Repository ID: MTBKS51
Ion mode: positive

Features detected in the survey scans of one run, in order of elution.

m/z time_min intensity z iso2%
165.987 14.69 3.6e1 - -
433.343 14.69 3.6e1 - -
519.457 14.69 3.3e1 - -
428.402 14.71 4.4e1 - -
115.965 14.71 4.0e1 - -
141.982 14.71 7.3e1 - -
153.948 14.71 5.8e1 - -
534.489 14.71 4.5e1 - -
521.465 14.71 3.5e1 - -
425.367 14.71 3.3e1 - -
464.415 14.72 6.4e1 - -
476.407 14.72 5.7e1 - -
435.353 14.72 4.1e1 - -
256.259 14.73 1.4e2 - -
410.349 14.73 6.6e1 - -
475.396 14.73 6.0e1 - -
508.468 14.73 5.0e1 - -
481.436 14.73 4.5e1 - -
488.420 14.73 4.3e1 - -
380.328 14.73 4.2e1 - -
473.366 14.73 3.5e1 - -
492.451 14.74 8.5e1 - -
466.423 14.74 8.3e1 - -
506.459 14.74 6.0e1 - -
396.326 14.74 4.3e1 - -
488.400 14.74 4.2e1 - -
507.457 14.74 3.7e1 - -
596.588 14.74 3.3e1 - -
452.400 14.75 9.5e1 - -
502.437 14.75 4.2e1 - -
407.330 14.75 3.6e1 - -
443.331 14.76 5.3e1 - -
532.466 14.76 5.0e1 - -
518.455 14.76 4.7e1 - -
522.498 14.76 3.9e1 - -
410.343 14.76 7.0e1 - -
465.400 14.76 6.1e1 - -
491.428 14.76 4.6e1 - -
436.382 14.76 3.8e1 - -
469.311 14.76 3.7e1 - -
504.445 14.77 6.4e1 - -
409.350 14.77 3.6e1 - -
703.538 14.77 3.4e1 - -
464.409 14.78 9.4e1 - -
538.527 14.78 4.2e1 - -
462.403 14.78 3.8e1 - -
618.585 14.78 3.4e1 - -
421.341 14.79 5.8e1 - -
481.441 14.79 4.9e1 - -
604.566 14.79 3.9e1 - -
590.555 14.79 3.7e1 - -
144.984 14.79 3.5e1 - -
552.538 14.80 5.5e1 - -
467.428 14.80 4.7e1 - -
335.274 14.80 4.6e1 - -
427.382 14.80 4.6e1 - -
437.370 14.80 4.2e1 - -
562.513 14.81 5.7e1 - -
479.436 14.81 4.7e1 - -
616.472 14.81 4.6e1 - -
564.530 14.81 4.4e1 - -
540.441 14.82 6.9e1 - -
566.551 14.82 4.5e1 - -
142.991 14.82 3.6e1 - -
459.334 14.82 3.5e1 - -
490.428 14.82 6.8e1 - -
456.444 14.82 4.4e1 - -
632.601 14.82 4.2e1 - -
442.430 14.82 4.2e1 - -
556.441 14.83 5.6e1 - -
495.463 14.83 4.6e1 - -
790.583 14.83 3.8e1 - -
190.974 14.83 3.4e1 - -
542.443 14.84 6.6e1 1 -
512.406 14.84 6.1e1 - -
615.494 14.84 4.5e1 - -
477.417 14.84 4.5e1 - -
454.404 14.85 1.1e2 - -
448.373 14.85 4.4e1 - -
245.880 14.85 3.6e1 - -
517.438 14.85 3.5e1 - -
440.357 14.86 9.3e1 - -
536.505 14.86 6.2e1 - -
522.488 14.86 4.9e1 - -
620.596 14.86 3.9e1 - -
140.994 14.87 7.8e1 - -
454.432 14.87 6.2e1 - -
223.985 14.87 6.1e1 - -
510.476 14.87 6.0e1 - -
564.541 14.87 5.7e1 - -
450.400 14.87 5.1e1 - -
672.522 14.87 3.4e1 - -
702.534 14.87 7.0e1 - -
540.445 14.87 6.6e1 - -
531.447 14.87 6.5e1 - -
422.360 14.87 5.5e1 - -
421.349 14.87 5.2e1 - -
474.393 14.87 4.0e1 - -
554.557 14.87 3.4e1 - -
142.988 14.87 3.3e1 - -
434.351 14.87 3.3e1 - -
186.979 14.88 7.9e1 - -
523.472 14.89 4.7e1 - -
379.298 14.89 4.4e1 - -
144.979 14.89 4.1e1 - -
596.590 14.89 3.7e1 - -
686.523 14.89 3.7e1 - -
397.341 14.89 3.3e1 - -
410.349 14.90 8.2e1 - -
538.514 14.90 5.8e1 1 -
584.477 14.90 5.3e1 - -
470.465 14.90 5.1e1 - -
419.333 14.90 5.1e1 - -
604.574 14.90 4.8e1 - -
703.530 14.90 3.5e1 - -
466.427 14.91 1.0e2 - -
658.512 14.91 8.1e1 - -
546.487 14.91 4.8e1 - -
423.343 14.92 6.3e1 - -
534.485 14.92 6.2e1 - -
516.447 14.92 5.0e1 - -
408.358 14.92 4.6e1 - -
544.471 14.92 4.9e1 - -
409.346 14.92 4.5e1 - -
447.360 14.92 4.3e1 - -
605.576 14.92 3.2e1 - -
270.275 14.93 1.2e2 - -
572.450 14.93 8.1e1 - -
456.445 14.93 5.1e1 - -
449.376 14.93 4.7e1 - -
391.282 14.93 3.6e1 - -
644.489 14.93 3.3e1 - -
527.421 14.94 5.4e1 - -
408.347 14.94 5.1e1 - -
380.319 14.94 4.7e1 - -
540.546 14.94 3.8e1 - -
565.539 14.94 3.8e1 - -
602.554 14.94 3.7e1 - -
424.363 14.95 7.7e1 - -
487.371 14.95 6.1e1 - -
531.454 14.95 5.6e1 - -
537.505 14.95 4.7e1 - -
427.376 14.95 4.0e1 - -
442.431 14.95 3.8e1 - -
428.404 14.96 3.9e1 - -
435.357 14.97 5.9e1 - -
484.479 14.97 4.6e1 - -
426.392 14.97 4.4e1 - -
176.952 14.97 4.3e1 - -
672.532 14.97 4.2e1 - -
659.510 14.97 4.1e1 - -
505.447 14.98 5.6e1 - -
554.561 14.98 4.4e1 - -
420.347 14.98 4.2e1 - -
526.529 14.98 3.6e1 - -
529.440 14.98 8.7e1 - -
445.326 14.98 6.6e1 - -
575.415 14.98 3.4e1 - -
490.430 14.99 7.4e1 - -
485.373 14.99 6.7e1 - -
419.336 14.99 6.2e1 - -
620.592 14.99 5.4e1 - -
245.878 14.99 4.8e1 - -
545.475 14.99 3.8e1 - -
492.443 15.00 1.0e2 - -
438.381 15.00 9.7e1 - -
513.410 15.00 6.3e1 - -
541.435 15.00 4.8e1 - -
411.352 15.00 4.5e1 - -
522.488 15.01 8.6e1 - -
702.526 15.01 7.5e1 1 -
746.555 15.01 6.6e1 - -
584.487 15.01 6.3e1 - -
519.463 15.01 5.3e1 - -
488.405 15.01 4.5e1 - -
245.875 15.01 4.0e1 - -
488.413 15.02 5.4e1 - -
544.479 15.02 5.4e1 - -
676.659 15.02 3.3e1 - -
410.343 15.03 8.7e1 - -
477.400 15.03 6.6e1 - -
535.484 15.03 6.2e1 - -
533.478 15.03 5.9e1 - -
577.534 15.03 3.9e1 - -
190.975 15.03 3.6e1 - -
524.501 15.03 7.7e1 - -
542.432 15.03 7.3e1 - -
536.509 15.03 7.0e1 - -
491.430 15.03 6.1e1 - -
554.549 15.03 5.1e1 - -
397.340 15.03 4.4e1 - -
453.783 15.03 4.1e1 - -
790.590 15.03 4.1e1 - -
141.920 15.03 3.9e1 - -
644.488 15.03 3.7e1 - -
616.577 15.03 3.6e1 - -
538.516 15.04 7.1e1 - -
435.362 15.04 6.0e1 - -
618.578 15.04 5.9e1 - -
672.514 15.04 4.6e1 - -
630.586 15.04 4.6e1 - -
502.422 15.05 5.6e1 - -
256.907 15.05 3.7e1 - -
186.981 15.06 1.1e2 - -
396.330 15.06 7.3e1 - -
401.279 15.06 6.8e1 - -
473.355 15.06 5.8e1 - -
451.392 15.06 5.8e1 - -
584.476 15.06 5.7e1 - -
574.523 15.06 5.7e1 - -
153.951 15.06 5.7e1 - -
656.583 15.06 4.9e1 - -
141.922 15.06 4.1e1 - -
377.317 15.06 4.0e1 - -
125.967 15.06 3.5e1 - -
552.532 15.07 8.4e1 - -
366.315 15.07 5.7e1 - -
139.924 15.07 4.8e1 - -
427.379 15.07 3.9e1 - -
156.991 15.07 3.3e1 - -
583.470 15.07 3.2e1 - -
566.558 15.08 7.0e1 - -
521.474 15.08 6.8e1 - -
540.534 15.08 5.6e1 - -
790.571 15.08 4.7e1 - -
605.570 15.08 3.8e1 - -
716.535 15.08 3.7e1 - -
492.449 15.09 1.2e2 - -
531.455 15.09 6.4e1 - -
602.541 15.09 6.2e1 - -
549.495 15.09 6.2e1 - -
461.375 15.09 6.0e1 - -
489.407 15.09 5.7e1 - -
622.610 15.09 5.6e1 - -
568.574 15.09 5.5e1 - -
422.370 15.09 5.5e1 - -
440.354 15.09 1.2e2 - -
526.428 15.09 1.1e2 - -
572.438 15.09 7.7e1 - -
592.577 15.09 6.9e1 - -
540.432 15.09 6.7e1 - -
634.617 15.09 5.1e1 1 -
589.561 15.09 3.4e1 - -
528.412 15.10 1.2e2 - -
141.983 15.10 1.2e2 - -
243.882 15.10 9.9e1 - -
622.268 15.10 7.4e1 - -
463.396 15.10 6.6e1 - -
574.510 15.10 6.3e1 - -
746.567 15.10 5.9e1 - -
450.397 15.10 5.9e1 - -
491.421 15.10 5.7e1 - -
604.579 15.10 5.7e1 - -
636.639 15.10 4.9e1 - -
565.539 15.10 4.8e1 - -
286.900 15.10 3.9e1 - -
607.587 15.10 3.8e1 - -
760.576 15.10 3.7e1 - -
429.309 15.10 3.7e1 - -
650.645 15.10 3.7e1 - -
367.319 15.10 3.5e1 - -
804.591 15.10 3.5e1 - -
674.638 15.10 3.4e1 - -
484.380 15.11 1.2e2 - -
495.459 15.11 8.2e1 - -
470.458 15.11 7.1e1 - -
505.438 15.11 6.1e1 - -
539.524 15.11 5.5e1 - -
431.337 15.11 3.6e1 - -
555.560 15.11 3.4e1 - -
490.425 15.12 7.7e1 - -
437.372 15.12 6.2e1 - -
516.448 15.12 5.9e1 - -
616.460 15.12 5.9e1 - -
511.491 15.12 5.0e1 - -
457.338 15.12 4.8e1 - -
397.343 15.12 4.6e1 - -
357.258 15.12 4.4e1 - -
176.954 15.12 4.3e1 - -
393.311 15.12 3.7e1 - -
588.538 15.13 7.0e1 - -
598.481 15.13 7.0e1 - -
560.508 15.13 6.2e1 - -
513.404 15.13 5.5e1 - -
425.375 15.13 5.1e1 - -
270.275 15.13 4.1e1 - -
336.298 15.13 3.8e1 - -
158.972 15.13 3.4e1 - -
422.358 15.14 6.5e1 - -
439.388 15.14 6.0e1 - -
425.365 15.14 5.1e1 - -
146.984 15.14 3.5e1 - -
510.487 15.14 1.0e2 - -
540.546 15.14 6.7e1 - -
514.423 15.14 4.2e1 - -
591.560 15.14 3.9e1 - -
434.356 15.14 3.7e1 - -
447.362 15.15 7.3e1 - -
495.465 15.15 7.1e1 - -
409.346 15.15 6.4e1 - -
488.405 15.15 6.0e1 - -
408.352 15.15 5.4e1 - -
397.336 15.15 5.1e1 - -
442.425 15.15 5.0e1 - -
182.961 15.16 1.4e2 - -
614.489 15.16 1.3e2 - -
478.423 15.16 9.5e1 - -
542.447 15.16 8.3e1 - -
282.277 15.16 8.1e1 - -
620.260 15.16 7.7e1 - -
571.469 15.16 7.5e1 - -
491.433 15.16 6.8e1 - -
545.473 15.16 5.6e1 - -
526.531 15.16 5.2e1 - -
580.570 15.17 9.0e1 - -
470.462 15.17 8.4e1 - -
423.353 15.17 8.1e1 - -
509.475 15.17 7.4e1 - -
284.908 15.17 7.1e1 - -
551.514 15.17 6.3e1 - -
632.594 15.17 6.0e1 - -
497.474 15.17 6.0e1 - -
436.368 15.17 5.8e1 - -
610.618 15.17 5.7e1 - -
448.378 15.17 4.7e1 - -
601.541 15.17 4.5e1 - -
511.497 15.17 4.4e1 - -
482.459 15.18 1.4e2 - -
182.958 15.18 1.3e2 - -
498.395 15.18 8.6e1 - -
523.484 15.18 7.7e1 - -
543.448 15.18 7.2e1 - -
559.482 15.18 4.2e1 - -
804.583 15.18 3.8e1 - -
553.446 15.18 3.7e1 - -
180.957 15.18 3.3e1 - -
548.501 15.19 1.2e2 - -
505.445 15.19 8.8e1 - -
424.357 15.19 7.8e1 - -
463.389 15.19 7.8e1 - -
451.387 15.19 7.3e1 - -
527.432 15.19 7.2e1 - -
582.574 15.19 6.3e1 - -
459.349 15.19 5.9e1 - -
568.575 15.19 5.2e1 - -
555.442 15.19 4.8e1 - -
659.503 15.19 4.4e1 - -
383.212 15.19 4.1e1 - -
337.252 15.19 3.8e1 - -
528.420 15.20 1.3e2 - -
468.444 15.20 1.2e2 - -
702.534 15.20 8.3e1 - -
456.449 15.20 6.5e1 - -
716.544 15.20 6.5e1 - -
142.988 15.20 6.0e1 - -
635.615 15.20 5.7e1 - -
634.612 15.20 5.5e1 - -
286.906 15.20 4.8e1 - -
553.551 15.20 4.6e1 - -
547.488 15.20 8.0e1 - -
396.332 15.20 6.8e1 - -
462.392 15.20 6.1e1 - -
411.351 15.20 6.0e1 - -
596.598 15.20 5.9e1 - -
494.809 15.20 5.3e1 - -
533.358 15.20 3.7e1 - -
484.382 15.21 1.3e2 - -
479.422 15.21 7.5e1 - -
412.377 15.21 4.2e1 - -
117.960 15.21 3.8e1 - -
442.439 15.21 3.8e1 - -
440.362 15.22 1.4e2 - -
548.507 15.22 1.4e2 - -
544.471 15.22 7.7e1 - -
443.331 15.22 7.1e1 - -
450.388 15.22 6.2e1 - -
565.539 15.22 5.9e1 - -
633.598 15.22 4.5e1 - -
156.990 15.22 4.5e1 - -
426.393 15.22 4.4e1 - -
381.204 15.22 3.2e1 - -
570.458 15.23 1.3e2 - -
504.447 15.23 8.9e1 - -
557.463 15.23 7.6e1 - -
151.950 15.23 7.0e1 - -
491.423 15.23 7.0e1 - -
660.649 15.23 3.6e1 - -
524.507 15.24 1.2e2 - -
533.471 15.24 9.6e1 - -
519.464 15.24 9.0e1 - -
487.376 15.24 8.9e1 - -
608.603 15.24 8.8e1 - -
531.456 15.24 7.0e1 - -
512.511 15.24 5.9e1 - -
245.879 15.24 5.7e1 - -
559.489 15.24 5.5e1 - -
380.322 15.24 5.5e1 - -
426.390 15.24 5.1e1 - -
429.311 15.24 4.9e1 - -
446.342 15.24 4.3e1 - -
